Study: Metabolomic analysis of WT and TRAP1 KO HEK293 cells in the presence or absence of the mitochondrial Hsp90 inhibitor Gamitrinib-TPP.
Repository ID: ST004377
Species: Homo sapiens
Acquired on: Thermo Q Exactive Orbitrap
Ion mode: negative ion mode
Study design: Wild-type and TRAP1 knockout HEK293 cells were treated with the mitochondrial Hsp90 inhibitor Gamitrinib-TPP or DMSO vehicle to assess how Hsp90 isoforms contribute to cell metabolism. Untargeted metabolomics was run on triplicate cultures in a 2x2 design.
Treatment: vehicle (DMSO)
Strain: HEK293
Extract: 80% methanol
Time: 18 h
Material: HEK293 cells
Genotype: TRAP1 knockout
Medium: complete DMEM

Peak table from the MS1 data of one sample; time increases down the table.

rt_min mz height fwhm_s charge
10.06 135.045 1.1e5 17 -
10.06 190.018 9.1e4 8 -
10.06 190.072 8.7e4 11 -
10.06 387.099 8.5e4 10 -
10.06 462.097 8.2e4 16 -
10.06 95.976 5.9e4 13 -
10.06 119.031 5.6e4 17 -
10.06 391.021 4.8e4 22 -
10.06 392.046 4.8e4 10 -
10.06 283.102 4.6e4 10 -
10.06 529.122 4.4e4 7 -
10.06 474.132 3.0e4 6 -
10.06 347.075 2.9e4 13 -
10.06 239.140 2.7e4 5 -
10.08 179.048 1.8e5 29 -
10.08 308.099 1.6e5 20 -
10.08 234.047 1.4e5 12 -
10.08 360.122 1.1e5 24 -
10.08 447.120 1.1e5 14 -
10.08 349.162 1.1e5 22 -
10.08 305.096 8.6e4 12 -
10.08 211.084 8.3e4 11 -
10.08 139.985 7.5e4 15 -
10.08 273.121 4.9e4 11 -
10.08 341.120 3.6e4 10 -
10.08 154.995 2.9e4 72 -
10.08 311.099 2.8e4 14 -
10.10 463.094 2.6e5 18 1
10.10 132.030 1.7e5 40 -
10.10 152.044 1.6e5 18 -
10.10 392.129 5.5e4 11 -
10.10 284.031 5.1e4 5 -
10.10 215.049 4.9e4 15 -
10.10 142.026 4.8e4 10 -
10.10 220.082 4.4e4 10 -
10.10 267.072 4.3e4 21 -
10.10 115.023 3.6e4 45 -
10.10 520.157 3.1e4 12 -
10.10 255.072 2.9e4 27 -
10.10 485.159 2.7e4 5 -
10.10 124.007 2.6e4 16 -
10.12 188.021 2.7e5 20 -
10.12 361.007 2.5e5 21 1
10.12 290.088 2.3e5 14 -
10.12 83.014 1.1e5 37 -
10.12 162.041 9.0e4 11 -
10.12 198.050 7.6e4 14 -
10.12 360.011 7.5e4 18 -
10.12 170.082 4.6e4 6 -
10.12 325.184 4.5e4 30 -
10.12 458.147 4.5e4 11 -
10.12 403.072 4.3e4 12 -
10.12 216.013 4.2e4 130 -
10.12 132.067 3.9e4 22 -
10.12 436.081 3.7e4 11 -
10.12 209.067 3.7e4 12 -
10.12 605.193 3.5e4 6 -
10.12 398.120 3.3e4 11 -
10.12 179.071 3.2e4 24 -
10.12 600.174 2.9e4 8 -
10.14 282.034 2.0e5 19 -
10.14 299.088 1.6e5 15 -
10.14 228.039 1.6e5 18 -
10.14 304.028 8.7e4 17 -
10.14 567.237 7.5e4 8 -
10.14 205.052 7.5e4 34 -
10.14 545.253 6.7e4 11 -
10.14 119.039 6.3e4 32 -
10.14 316.097 5.5e4 13 -
10.14 226.065 5.2e4 32 -
10.14 185.082 4.7e4 29 -
10.14 207.051 4.6e4 39 -
10.14 89.002 4.0e4 30 -
10.14 244.983 3.6e4 8 -
10.14 130.066 3.5e4 7 -
10.14 130.023 3.3e4 8 -
10.14 139.051 3.1e4 14 -
10.14 203.995 3.0e4 11 -
10.14 671.225 2.9e4 7 -
10.16 342.120 2.1e5 13 1
10.16 179.064 1.8e5 30 -
10.16 589.219 1.2e5 11 -
10.16 124.004 1.1e5 19 -
10.16 392.202 8.2e4 11 -
10.16 452.139 8.0e4 13 -
10.16 178.994 5.0e4 29 -
10.16 284.111 4.7e4 13 -
10.18 261.132 2.1e5 12 -
10.18 128.010 1.7e5 106 -
10.18 311.110 1.5e5 13 -
10.18 242.080 1.4e5 13 -
10.18 89.027 9.4e4 20 -
10.18 381.091 7.0e4 12 -
10.18 118.041 5.5e4 11 -
10.18 111.031 4.6e4 12 -
10.18 676.330 4.4e4 6 -
10.18 107.035 4.2e4 23 -
10.18 698.311 4.0e4 6 -
10.20 118.046 2.4e5 11 -
10.20 546.173 1.8e5 18 -
10.20 387.165 1.4e5 12 -
10.20 99.045 1.1e5 45 -
10.20 250.021 1.0e5 21 -
10.20 341.073 8.3e4 12 -
10.20 518.168 7.8e4 14 -
10.20 118.044 6.3e4 14 -
10.20 245.114 5.8e4 10 -
10.20 401.076 4.8e4 32 -
10.20 298.246 4.5e4 12 -
10.20 113.020 4.2e4 22 -
10.20 167.046 3.8e4 17 -
10.20 89.028 3.7e4 12 -
10.20 133.992 3.6e4 9 -
10.20 103.004 3.3e4 50 -
10.22 114.028 2.7e5 38 -
10.22 131.046 2.5e5 14 -
10.22 95.014 2.3e5 38 -
10.22 323.079 1.9e5 14 -
10.22 112.052 1.7e5 25 -
10.22 577.208 1.1e5 9 -
10.22 190.018 7.5e4 9 -
10.24 144.038 2.3e5 39 1
10.24 222.062 1.1e5 12 -
10.24 97.029 9.0e4 40 -
10.24 322.083 7.8e4 14 -
10.24 178.993 5.8e4 36 -
10.24 159.030 5.6e4 11 -
10.24 166.039 5.4e4 14 -
10.24 430.157 5.1e4 14 -
10.24 341.150 3.3e4 13 -
10.26 424.154 2.8e5 12 -
10.26 154.087 1.8e5 34 -
10.26 119.048 1.8e5 14 -
10.26 548.172 1.2e5 18 1
10.26 287.077 1.2e5 13 -
10.26 74.530 1.0e5 14 -
10.26 440.128 7.7e4 6 -
10.26 506.156 5.5e4 12 -
10.26 166.062 5.0e4 14 -
10.26 291.027 4.7e4 44 -
10.26 460.165 4.5e4 6 -
10.28 135.045 1.3e5 30 -
10.28 305.104 1.2e5 12 -
10.28 232.065 1.0e5 31 -
10.28 241.082 8.9e4 38 -
10.28 336.130 7.4e4 12 -
10.28 249.120 7.2e4 9 -
10.28 293.085 6.1e4 8 -
10.28 81.035 4.3e4 20 -
10.28 858.945 4.1e4 8 -
10.28 194.989 3.6e4 92 -
10.28 369.079 2.3e4 12 -
10.30 307.114 3.1e5 13 1
10.30 353.106 2.1e5 14 -
10.30 179.049 1.6e5 23 -
10.30 221.067 1.6e5 20 -
10.30 179.049 1.4e5 8 -
10.30 154.056 1.1e5 11 -
10.30 412.143 1.1e5 12 -
10.30 157.006 7.2e4 81 -
10.30 435.108 6.9e4 15 -
10.30 275.065 5.2e4 7 -
10.30 565.196 4.4e4 6 -
10.30 325.184 4.2e4 5 -
10.32 298.100 2.1e5 11 -
10.32 141.030 1.7e5 57 -
10.32 269.088 1.0e5 35 -
10.32 88.012 7.5e4 39 -
10.32 214.039 6.2e4 12 -
10.32 329.061 5.2e4 8 -
10.32 119.031 5.0e4 17 -
10.32 215.092 4.9e4 7 -
10.32 162.077 3.9e4 7 -
10.34 118.018 1.4e5 12 -
10.34 186.038 9.9e4 10 -
10.34 155.071 8.5e4 23 -
10.34 178.007 8.4e4 16 -
10.34 202.083 7.9e4 10 -
10.34 191.068 7.7e4 12 -
10.34 203.029 7.5e4 15 -
10.34 152.035 5.5e4 18 -
10.34 375.087 5.1e4 7 -
10.34 494.146 4.9e4 5 -
10.34 448.154 3.8e4 6 -
10.34 175.061 3.7e4 17 -
10.34 159.041 3.4e4 30 -
10.36 176.010 2.5e5 12 -
10.36 216.028 1.7e5 12 -
10.36 341.094 1.6e5 10 -
10.36 155.059 1.6e5 14 -
10.36 179.065 1.4e5 11 -
10.36 170.043 1.4e5 18 -
10.36 118.057 1.3e5 14 -
10.36 158.043 1.1e5 13 -
10.36 221.025 7.0e4 54 -
10.36 222.036 6.9e4 11 -
10.36 118.058 6.9e4 16 -
10.36 423.097 5.9e4 8 -
10.36 118.060 5.3e4 11 -
10.36 238.010 5.3e4 8 -
10.36 142.026 4.4e4 25 -
10.36 269.107 4.0e4 11 -
10.36 202.033 3.4e4 11 -
10.36 380.034 3.2e4 6 -
10.38 156.005 1.2e5 77 -
10.38 331.113 1.2e5 10 -
10.38 364.060 1.0e5 11 -
10.38 118.086 9.7e4 19 -
10.38 276.040 8.2e4 17 -
10.38 212.021 7.9e4 13 -
10.38 304.039 6.5e4 8 -
10.38 136.052 5.2e4 18 -
10.38 377.105 5.0e4 7 -
10.38 298.031 4.3e4 7 -
10.38 363.076 4.3e4 5 -
10.38 110.072 3.8e4 10 -
10.38 202.072 3.7e4 17 -
10.38 115.023 3.7e4 18 -
10.38 138.988 3.3e4 15 -
10.38 309.132 3.3e4 7 -
10.38 389.117 3.2e4 7 -
10.38 339.200 3.2e4 12 -
10.38 216.013 3.1e4 12 -
10.40 236.065 3.0e5 12 1
10.40 170.997 1.5e5 26 -
10.40 154.056 9.8e4 11 -
10.40 154.057 9.3e4 8 -
10.40 176.044 5.4e4 12 -
10.40 254.961 5.2e4 9 -
10.40 187.061 5.0e4 22 -
10.40 326.091 4.9e4 8 -
10.40 261.064 4.5e4 6 -
10.40 238.994 4.4e4 8 -
10.40 178.973 3.7e4 12 -
10.40 144.041 2.9e4 11 -
10.42 249.053 2.1e5 7 -
10.42 182.032 1.9e5 11 -
10.42 285.064 1.3e5 6 -
10.42 328.027 1.0e5 11 -
10.42 147.030 7.4e4 24 -
10.42 263.114 7.1e4 34 -
10.42 369.994 6.6e4 10 -
10.42 166.014 6.4e4 11 -
10.42 331.056 6.1e4 8 -
10.42 318.068 5.4e4 10 -
10.42 258.047 5.0e4 10 -
10.42 169.025 4.1e4 17 -
10.42 139.051 3.4e4 13 -
10.44 140.986 1.2e5 178 -
10.44 168.024 8.1e4 11 -
10.44 277.059 6.3e4 9 -
10.44 124.052 3.2e4 10 -
10.44 342.075 2.8e4 7 -
10.44 239.040 2.7e4 11 -
10.46 265.048 2.6e5 7 -
10.46 301.059 2.3e5 7 -
10.46 154.947 1.9e5 9 -
10.46 288.014 1.3e5 6 -
10.46 239.014 9.1e4 6 -
10.46 347.051 8.7e4 6 -
10.46 272.019 7.9e4 6 -
10.46 244.983 3.5e4 7 -
10.46 151.051 3.5e4 9 -
10.48 156.001 2.8e5 74 -
10.48 173.957 2.1e5 11 -
10.48 232.925 1.8e5 7 -
10.48 281.978 1.6e5 7 -
10.48 174.955 1.6e5 11 -
10.48 161.057 8.6e4 17 -
10.48 233.979 4.9e4 6 -
10.48 221.985 4.4e4 7 -
10.48 243.966 3.8e4 7 -
10.48 311.169 3.6e4 20 -
10.48 82.030 3.2e4 16 -
10.50 375.950 2.5e5 5 -
10.50 235.954 2.4e5 9 -
10.50 292.036 2.2e5 9 -
10.50 194.906 1.6e5 10 -
10.50 299.969 1.3e5 7 -
10.50 165.971 1.0e5 9 -
10.50 159.066 1.0e5 18 -
10.50 298.971 8.5e4 6 -
10.50 402.006 7.9e4 7 -
10.50 208.985 7.8e4 6 -
10.50 268.902 7.4e4 10 -
10.50 436.113 4.5e4 7 -
10.50 89.007 3.8e4 33 -
10.50 155.010 3.5e4 5 -
10.50 154.995 3.3e4 7 -
10.50 98.044 3.1e4 9 -
10.50 233.155 2.9e4 23 -
10.52 312.968 5.9e4 5 -
10.52 155.009 3.4e4 92 -
10.52 168.030 3.2e4 16 -
10.52 128.072 3.0e4 12 -
10.54 564.999 1.5e5 17 -
10.54 330.959 1.4e5 13 -
10.54 475.959 1.3e5 19 -
10.54 386.921 9.7e4 20 -
10.54 408.044 9.7e4 6 -
10.54 341.109 7.3e4 13 -
10.54 401.130 6.5e4 10 -
10.54 297.883 5.7e4 6 -
10.54 477.956 5.4e4 19 -
10.54 344.936 5.1e4 15 -
10.54 203.056 4.3e4 15 -
10.54 191.056 4.0e4 25 -
10.54 558.991 3.7e4 6 -
10.54 159.103 3.5e4 26 -
10.54 265.148 3.2e4 13 -
10.54 427.100 3.1e4 5 -
10.54 100.040 3.1e4 17 -
10.54 215.050 3.0e4 6 -
10.56 79.957 2.4e5 9 -
10.56 521.033 2.3e5 7 -
10.56 543.016 2.2e5 15 -
10.56 279.077 2.2e5 11 -
10.56 499.051 1.6e5 7 -
10.56 375.108 1.1e5 5 -
10.56 396.019 9.9e4 10 -
10.56 110.976 7.5e4 12 -
10.56 433.975 7.4e4 8 -
10.56 325.125 6.9e4 11 -
10.56 668.036 6.7e4 15 -
10.56 793.058 5.7e4 8 -
10.56 712.003 4.9e4 5 -
10.56 580.974 4.7e4 6 -
10.56 419.996 4.7e4 12 -
10.56 815.039 4.6e4 7 -
10.56 192.959 4.3e4 8 -
10.56 113.061 3.7e4 6 -
10.56 319.027 3.3e4 7 -
10.56 545.011 3.1e4 6 -
10.56 335.095 3.1e4 6 -
10.58 286.978 2.5e5 18 -
10.58 165.019 1.8e5 19 -
10.58 245.114 7.9e4 10 -
10.58 233.103 6.5e4 17 -
10.58 305.064 6.3e4 13 -
10.58 184.061 6.3e4 22 -
10.58 217.108 5.1e4 8 -
10.58 170.046 4.3e4 10 -
10.58 172.098 4.2e4 18 -
10.58 88.988 3.7e4 36 -
10.58 104.035 3.0e4 9 -
10.60 145.015 2.4e5 5 -
10.60 239.925 1.8e5 22 -
10.60 123.970 1.7e5 8 -
10.60 320.092 1.7e5 18 -
10.60 190.039 1.5e5 10 -
10.60 124.015 1.4e5 14 -
10.60 241.922 1.3e5 10 -
10.60 190.072 1.3e5 11 -
10.60 347.075 1.0e5 10 -
10.60 312.999 9.0e4 7 -
10.60 198.017 7.8e4 15 -
10.60 194.049 5.3e4 13 -
10.60 690.020 5.2e4 14 -
10.60 170.833 4.7e4 11 -
10.60 192.036 3.8e4 7 -
10.62 335.902 1.8e5 20 -
10.62 128.010 1.2e5 6 -
10.62 110.008 1.2e5 6 -
10.62 154.028 9.7e4 11 -
10.62 216.088 9.5e4 12 -
10.62 206.103 9.5e4 5 -
10.62 328.062 9.1e4 11 -
10.62 132.886 8.4e4 12 -
10.62 462.055 7.7e4 5 -
10.62 169.834 6.8e4 13 -
10.64 216.046 2.5e5 9 -
10.64 283.030 2.5e5 6 -
10.64 236.114 2.3e5 12 -
10.64 130.889 2.1e5 13 -
10.64 290.088 1.8e5 14 -
10.64 318.010 1.1e5 8 -
10.64 168.036 1.1e5 5 -
10.64 358.912 9.4e4 18 -
10.64 391.885 8.5e4 8 -
10.64 217.048 7.8e4 6 -
10.64 269.014 6.3e4 12 -
10.66 128.892 2.6e5 8 -
10.66 80.975 2.5e5 21 -
10.66 236.078 2.2e5 14 -
10.66 249.109 1.2e5 9 -
10.66 379.909 1.1e5 18 -
10.66 338.895 1.0e5 7 -
10.66 250.976 9.3e4 13 -
10.66 381.905 8.7e4 14 -
10.66 216.965 8.3e4 9 -
10.66 126.039 6.9e4 14 -
10.66 164.012 6.2e4 7 -
10.68 197.973 3.1e5 13 -
10.68 145.081 2.9e5 15 -
10.68 434.893 2.7e5 16 -
10.68 159.984 2.4e5 13 -
10.68 384.078 2.2e5 15 -
10.68 248.979 1.7e5 12 -
10.68 328.484 1.2e5 6 -
10.68 259.921 1.2e5 18 -
